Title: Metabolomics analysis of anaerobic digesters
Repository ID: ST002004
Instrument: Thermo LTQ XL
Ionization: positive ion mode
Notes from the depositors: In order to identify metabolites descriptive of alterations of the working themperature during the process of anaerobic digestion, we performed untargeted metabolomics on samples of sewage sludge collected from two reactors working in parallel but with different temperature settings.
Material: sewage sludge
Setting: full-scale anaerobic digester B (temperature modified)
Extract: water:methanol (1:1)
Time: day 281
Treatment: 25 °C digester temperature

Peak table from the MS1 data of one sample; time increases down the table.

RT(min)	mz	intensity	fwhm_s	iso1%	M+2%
13.23	435.250	1.1e4	24	-	-
13.25	131.162	1.7e4	60	-	-
13.25	199.180	9.5e3	23	-	-
13.26	192.141	1.1e5	83	-	-
13.28	81.987	5.3e4	44	-	-
13.28	286.107	3.7e4	17	-	-
13.28	112.895	2.2e4	9	-	-
13.28	308.090	1.5e4	5	-	-
13.29	130.159	2.1e5	89	-	-
13.29	124.094	1.3e4	9	-	-
13.30	74.096	1.7e5	118	-	-
13.30	101.071	3.3e4	36	-	-
13.30	96.921	2.7e4	21	-	-
13.32	59.059	2.4e4	6	-	-
13.32	311.095	1.3e4	30	-	-
13.32	132.101	1.1e4	11	-	-
13.32	164.095	9.2e3	33	-	-
13.32	164.123	8.2e3	7	-	-
13.33	123.091	2.5e5	20	-	-
13.33	288.118	1.2e4	8	-	-
13.33	166.113	1.2e4	21	-	-
13.33	117.113	8.0e3	7	-	-
13.35	192.141	1.1e5	6	10	-
13.35	118.086	2.2e4	14	-	-
13.35	212.086	1.9e4	14	-	-
13.36	140.001	2.8e5	3	-	-
13.36	286.127	1.3e4	12	-	-
13.38	286.099	1.6e4	7	-	-
13.38	370.295	1.0e4	15	-	-
13.39	146.093	2.0e4	5	-	-
13.41	168.122	1.0e4	14	-	-
13.42	338.967	9.3e4	40	-	-
13.42	131.117	5.7e4	16	-	-
13.42	105.042	5.2e4	4	-	-
13.42	420.970	1.7e4	20	-	-
13.42	164.118	1.6e4	12	-	-
13.42	81.520	1.4e4	14	-	-
13.42	124.095	1.0e4	12	-	-
13.42	284.084	9.5e3	12	-	-
13.42	185.021	8.7e3	11	-	-
13.44	158.996	3.1e5	6	-	-
13.44	286.108	2.8e4	14	-	-
13.44	218.996	1.9e4	4	-	-
13.44	96.921	1.8e4	15	-	-
13.44	197.960	1.8e4	4	-	-
13.44	80.993	1.2e4	45	-	-
13.44	358.012	1.1e4	10	-	-
13.44	269.100	1.1e4	8	-	-
13.44	523.302	1.0e4	9	-	-
13.44	208.557	9.2e3	10	-	-
13.45	192.052	1.2e4	6	-	-
13.47	120.966	2.5e5	28	-	-
13.47	240.999	1.2e5	55	-	-
13.47	146.093	2.7e4	9	-	-
13.47	474.974	1.5e4	52	-	-
13.47	61.048	1.4e4	15	-	-
13.47	158.982	1.2e4	15	-	-
13.48	192.141	9.7e4	71	-	-
13.48	240.015	2.8e4	27	-	-
13.48	305.087	1.6e4	12	-	-
13.50	213.934	1.0e4	32	-	-
13.51	171.149	5.0e4	65	-	-
13.51	166.113	1.6e4	26	-	-
13.51	305.156	9.8e3	5	-	-
13.51	261.047	8.5e3	7	-	-
13.53	158.987	1.8e4	8	-	-
13.53	164.099	1.7e4	12	-	-
13.53	324.061	1.3e4	14	-	-
13.53	66.148	1.2e4	72	-	-
13.53	80.947	1.1e4	9	-	-
13.53	112.896	9.0e3	5	-	-
13.54	278.955	6.7e4	51	-	-
13.54	98.975	3.3e4	15	-	-
13.54	200.042	1.1e4	40	-	-
13.56	180.978	3.5e5	16	-	-
13.56	196.952	2.3e5	25	-	-
13.56	436.944	1.1e4	17	-	-
13.56	289.113	9.9e3	35	-	-
13.56	202.056	9.7e3	9	-	-
13.56	193.145	8.4e3	4	-	-
13.57	222.005	8.3e4	55	-	-
13.57	114.091	1.7e4	8	-	-
13.57	124.087	1.0e4	11	-	-
13.57	242.003	9.9e3	4	-	-
13.57	185.021	8.9e3	6	-	-
13.59	202.969	1.7e4	7	-	-
13.59	175.001	8.3e3	14	-	-
13.60	164.079	1.0e4	10	-	-
13.60	164.093	9.4e3	14	-	-
13.62	309.098	4.0e4	28	-	-
13.62	164.129	8.4e3	13	-	-
13.63	286.127	1.0e4	10	-	-
13.63	286.098	9.1e3	8	-	-
13.65	200.014	1.5e4	11	-	-
13.65	320.094	1.1e4	14	-	-
13.66	165.109	3.1e5	38	-	-
13.66	98.975	2.4e4	6	-	-
13.66	181.981	1.6e4	13	-	-
13.66	200.030	1.2e4	20	-	-
13.66	139.990	1.0e4	9	-	-
13.66	261.047	9.2e3	17	-	-
13.66	60.045	9.0e3	7	-	-
13.66	177.006	8.2e3	9	-	-
13.67	262.041	1.0e4	13	-	-
13.67	269.100	9.5e3	16	-	-
13.69	158.985	2.0e4	20	-	-
13.69	202.018	1.3e4	20	-	-
13.69	197.955	1.3e4	12	-	-
13.69	256.946	1.3e4	9	-	-
13.69	402.047	1.0e4	9	-	-
13.70	391.284	1.1e4	45	-	-
13.70	217.104	1.0e4	18	-	-
13.72	200.028	2.3e4	12	-	-
13.72	286.108	2.1e4	5	-	-
13.72	274.187	1.6e4	16	-	-
13.72	81.520	1.2e4	4	-	-
13.72	256.952	1.1e4	27	-	-
13.72	199.180	8.7e3	9	-	-
13.73	166.106	1.9e5	70	-	-
13.73	268.097	3.2e4	26	-	-
13.73	260.196	2.8e4	22	-	-
13.73	150.094	1.6e4	20	-	-
13.73	164.124	9.2e3	20	-	-
13.73	164.127	8.8e3	18	-	-
13.75	118.086	2.7e4	59	-	-
13.75	146.094	2.4e4	6	-	-
13.75	246.206	1.4e4	14	-	-
13.75	200.032	1.2e4	16	-	-
13.75	593.202	8.5e3	7	-	-
13.76	325.072	3.6e4	12	-	-
13.76	268.103	1.3e4	7	-	-
13.76	192.052	1.0e4	15	-	-
13.76	197.960	8.9e3	6	-	-
13.76	185.021	8.6e3	5	-	-
13.78	104.992	1.5e5	22	-	-
13.78	98.975	3.0e4	11	-	-
13.78	242.087	2.8e4	41	-	-
13.79	200.996	1.5e4	31	-	-
13.79	146.117	1.3e4	13	-	-
13.79	317.989	1.2e4	29	-	-
13.81	222.152	9.1e3	12	-	-
13.82	158.984	1.5e4	20	-	-
13.84	118.086	2.9e4	8	-	-
13.84	96.921	1.7e4	22	-	-
13.84	286.106	9.3e3	5	-	-
13.85	105.042	3.8e4	35	-	-
13.85	463.302	2.3e4	47	-	-
13.85	414.321	1.3e4	17	-	-
13.85	436.944	1.2e4	29	-	-
13.87	218.033	3.1e5	33	-	-
13.87	287.116	1.3e5	43	-	-
13.87	101.071	4.0e4	28	-	-
13.87	507.328	1.4e4	41	-	-
13.87	180.987	1.1e4	30	-	-
13.87	370.295	1.1e4	12	-	-
13.87	80.947	8.0e3	4	-	-
13.88	77.071	1.9e4	10	-	-
13.88	65.019	1.8e4	32	-	-
13.88	256.947	1.3e4	22	-	-
13.88	331.233	1.3e4	14	-	-
13.90	158.996	2.5e5	4	-	-
13.91	164.079	2.0e4	23	-	-
13.91	194.531	1.0e4	45	-	-
13.91	82.970	8.8e3	15	-	-
13.93	402.047	9.5e3	11	-	-
13.93	289.113	9.4e3	12	-	-
13.93	99.091	8.9e3	12	-	-
13.93	60.057	8.5e3	8	-	-
13.94	81.987	4.1e4	13	-	-
13.94	164.140	1.9e4	19	-	-
13.94	286.107	1.8e4	9	-	-
13.94	306.264	1.0e4	12	-	-
13.94	157.974	9.8e3	22	-	-
13.94	277.477	9.1e3	23	-	-
13.96	164.120	2.1e4	28	-	-
13.97	523.302	1.1e4	8	-	-
13.99	165.109	3.4e5	14	-	-
13.99	123.091	3.1e5	39	-	-
13.99	164.114	4.4e4	25	-	-
13.99	164.104	3.7e4	20	-	-
13.99	146.093	2.5e4	12	-	-
14.00	199.001	3.5e4	66	-	-
14.02	120.966	1.5e5	18	-	-
14.02	309.098	2.2e4	16	-	-
14.02	165.050	1.4e4	43	-	-
14.02	382.028	1.1e4	10	-	-
14.05	197.955	1.1e4	6	-	-
14.06	158.996	3.5e5	14	3	-
14.06	178.125	4.7e4	50	-	-
14.06	164.103	3.7e4	7	-	-
14.06	98.975	2.5e4	13	-	-
14.06	96.921	2.1e4	12	-	-
14.06	200.013	9.7e3	12	-	-
14.07	164.140	1.6e4	13	-	-
14.07	164.079	1.3e4	15	-	-
14.07	143.994	9.7e3	18	-	-
14.07	181.981	8.7e3	25	-	-
14.09	200.026	4.8e4	7	-	-
14.09	286.119	3.9e4	4	-	-
14.09	200.028	2.3e4	10	-	-
14.09	261.047	9.3e3	4	-	-
14.10	200.020	3.3e4	12	-	-
14.10	325.073	3.0e4	38	-	-
14.10	200.030	1.3e4	4	-	-
14.10	200.017	1.2e4	12	-	-
14.10	317.988	1.2e4	16	-	-
14.12	105.042	2.8e4	12	-	-
14.12	326.065	2.1e4	8	-	-
14.12	124.086	1.7e4	8	-	-
14.12	96.921	1.7e4	25	-	-
14.12	114.091	1.5e4	23	-	-
14.12	191.022	1.1e4	12	-	-
14.13	175.001	1.0e4	23	-	-
14.15	64.017	8.6e3	8	-	-
14.16	200.996	2.1e4	8	-	-
14.16	146.099	1.7e4	32	-	-
14.18	98.975	2.4e4	9	-	-
14.18	419.277	2.0e4	6	-	-
14.18	370.295	1.6e4	20	-	-
14.18	286.121	1.4e4	4	-	-
14.18	164.122	1.1e4	4	-	-
14.18	90.091	8.9e3	7	-	-
14.19	196.952	2.6e5	44	4	-
14.19	218.996	1.3e4	4	-	-
14.19	305.087	8.5e3	6	-	-
14.21	218.033	3.5e5	27	-	-
14.21	414.953	2.7e4	20	-	-
14.21	309.098	2.4e4	12	-	-
14.21	217.104	1.3e4	6	-	-
14.21	139.991	8.8e3	27	-	-
14.21	496.956	8.3e3	16	-	-
14.22	358.012	1.3e4	38	-	-
14.24	98.975	3.0e4	13	-	-
14.24	167.110	1.3e4	24	-	-
14.25	165.109	3.1e5	5	-	-
14.25	268.103	1.6e4	40	-	-
14.25	256.941	1.2e4	4	-	-
14.25	163.132	1.1e4	13	-	-
14.27	184.061	2.1e4	4	-	-
14.27	131.117	1.4e4	15	-	-
14.27	177.007	1.4e4	10	-	-
14.27	256.952	9.4e3	11	-	-
14.27	83.060	9.2e3	9	-	-
14.27	276.166	8.6e3	6	-	-
14.27	193.143	8.5e3	14	-	-
14.30	124.024	5.3e4	12	-	-
14.30	203.069	1.4e4	13	-	-
14.30	283.017	1.3e4	7	-	-
14.30	199.180	1.0e4	24	-	-
14.31	165.109	3.3e5	16	-	-
14.31	301.008	8.5e4	26	-	-
14.31	201.072	7.7e4	14	-	-
14.31	142.034	6.7e4	17	-	-
14.31	266.035	3.9e4	9	-	-
14.31	225.071	2.8e4	14	-	-
14.31	104.107	2.4e4	16	-	-
14.31	164.049	2.4e4	102	-	-
14.31	284.046	2.0e4	4	-	-
14.31	225.022	1.7e4	13	-	-
14.31	368.104	1.6e4	14	-	-
14.31	283.014	1.3e4	12	-	-
14.31	382.998	9.6e3	6	-	-
14.33	202.055	1.8e5	12	10	15
14.33	203.040	4.0e4	12	-	-
14.33	118.086	2.0e4	4	-	-
14.33	206.027	2.0e4	8	-	-
14.33	398.975	1.7e4	12	-	-
14.33	143.018	1.5e4	8	-	-
14.33	286.108	1.4e4	12	-	-
14.33	112.895	1.3e4	25	-	-
14.33	268.033	1.1e4	6	-	-
14.34	175.118	7.4e4	20	-	-
14.34	338.963	2.8e4	8	-	-
14.34	267.036	1.6e4	8	-	-
14.34	307.012	1.5e4	11	-	-
14.34	224.037	1.0e4	16	-	-
14.36	282.013	1.4e5	21	-	-
14.36	185.046	8.4e4	9	14	-
14.36	322.990	3.8e4	13	-	-
14.36	300.023	3.6e4	18	-	-
14.36	166.051	3.4e4	11	-	-
14.36	256.939	2.0e4	20	-	-
14.36	202.073	1.3e4	8	-	-
14.36	303.005	1.3e4	21	-	-
14.36	302.008	1.2e4	10	-	-
14.36	324.061	1.1e4	13	-	-
14.36	222.001	1.0e4	11	-	-
14.36	305.157	9.5e3	11	-	-
14.37	101.071	4.3e4	58	-	-
14.37	206.027	1.9e4	15	-	-
14.37	342.034	1.5e4	19	-	-
14.37	288.117	1.2e4	30	-	-
14.37	65.019	1.1e4	9	-	-
14.37	420.280	9.6e3	11	-	-
14.37	157.999	8.5e3	5	-	-
14.39	326.068	1.5e4	16	-	-
14.39	309.098	1.4e4	10	-	-
14.39	244.066	1.3e4	18	-	-
14.39	174.148	1.0e4	14	-	-
14.39	237.944	9.3e3	4	-	-
14.39	98.965	8.7e3	7	-	-
14.39	82.970	8.6e3	24	-	-
14.39	317.218	8.3e3	4	-	-
14.40	118.086	2.6e4	28	-	-
14.40	192.052	1.0e4	12	-	-
14.40	203.058	1.0e4	12	-	-
14.40	160.133	8.8e3	12	-	-
14.40	197.960	8.3e3	17	-	-
14.42	166.116	1.5e4	6	-	-
14.42	144.032	1.2e4	13	-	-
14.42	180.994	1.1e4	10	-	-
14.43	105.042	2.9e4	12	-	-
14.43	284.011	1.6e4	14	-	-
14.43	143.018	1.4e4	9	-	-
14.43	414.321	1.1e4	39	-	-
14.43	208.990	8.4e3	12	-	-
14.44	200.030	1.6e4	6	-	-
14.44	164.095	1.3e4	19	-	-
14.44	124.013	1.2e4	12	-	-
14.44	240.973	9.9e3	7	-	-
14.46	123.091	3.7e5	21	-	-
14.46	164.121	1.6e4	25	-	-
14.47	268.097	3.2e4	8	-	-
14.47	246.181	1.5e4	18	-	-
14.47	507.328	1.0e4	12	-	-
14.47	202.073	1.0e4	8	-	-
14.50	164.106	7.4e4	7	-	-
14.50	98.975	3.2e4	9	-	-
14.50	146.980	1.3e4	59	-	-
14.50	391.284	1.3e4	8	-	-
14.52	200.018	6.0e4	23	-	-
14.52	286.108	1.9e4	9	-	-
14.52	262.042	1.6e4	14	-	-
14.52	191.022	1.4e4	23	-	-
14.52	309.098	1.3e4	10	-	-
14.52	168.122	1.3e4	18	-	-
14.52	158.981	1.2e4	24	-	-
14.52	370.295	9.6e3	9	-	-
14.52	302.008	8.3e3	6	-	-
14.53	166.106	2.0e5	105	-	-
14.53	286.120	2.2e4	18	-	-
14.53	165.107	2.0e4	46	-	-
14.55	496.956	1.7e4	37	-	-
14.55	158.988	1.6e4	12	-	-
14.55	193.143	9.7e3	7	-	-
14.56	221.022	9.0e3	13	-	-
14.58	98.975	6.1e4	7	-	-
14.58	164.114	5.5e4	5	-	-
14.58	200.028	3.3e4	5	-	-
14.58	240.986	2.3e4	24	-	-
14.58	261.047	1.9e4	12	-	-
14.58	114.091	1.8e4	36	-	-
14.58	162.989	1.3e4	6	-	-
14.58	512.929	9.5e3	7	-	-
14.58	149.117	8.8e3	14	-	-
14.59	59.061	1.6e4	8	-	-
14.61	354.941	8.8e4	58	-	-
14.61	143.994	2.4e4	5	-	-
14.61	208.557	2.3e4	15	-	-
14.61	200.013	2.0e4	20	-	-
14.61	86.517	1.4e4	5	-	-
14.61	98.000	1.0e4	27	-	-
14.62	165.109	3.7e5	12	6	-
14.62	256.964	2.8e5	44	-	-
14.62	358.012	2.8e4	41	-	-
14.62	458.996	1.0e4	19	-	-
14.64	81.520	3.2e4	18	-	-
14.64	356.472	2.7e4	7	-	-
14.64	102.033	1.8e4	24	-	-
14.64	192.544	1.6e4	25	-	-
14.64	203.040	1.2e4	17	-	-
14.64	198.483	1.1e4	15	-	-
14.64	338.962	9.2e3	8	-	-
14.65	180.978	2.5e5	21	-	-
14.65	260.044	1.8e5	50	-	-
14.65	204.015	8.9e4	37	-	-
14.65	316.001	6.8e4	51	-	-
14.65	182.031	3.9e4	24	-	-
14.65	523.301	1.1e4	11	-	-
14.67	90.525	3.0e4	10	-	-
14.67	146.094	2.5e4	12	-	-
14.67	277.477	2.5e4	12	-	-
14.67	158.985	2.2e4	23	-	-
14.68	158.982	2.1e4	4	-	-
14.68	458.347	1.6e4	5	-	-
14.68	80.993	1.4e4	60	-	-
14.68	243.287	9.9e3	8	-	-
14.68	96.921	9.5e3	7	-	-
14.68	242.003	8.8e3	5	-	-
14.70	200.027	6.3e4	19	-	-
14.70	183.047	4.3e4	19	-	-
14.70	219.021	1.3e4	13	-	-
14.70	219.012	1.1e4	6	-	-
14.70	207.159	1.0e4	9	-	-
14.70	218.974	8.5e3	8	-	-
14.70	217.105	8.3e3	4	-	-
14.71	123.091	3.3e5	12	-	-
14.71	241.049	6.8e4	48	12	-
14.71	257.967	1.6e4	35	-	-
14.71	228.001	1.6e4	11	-	-
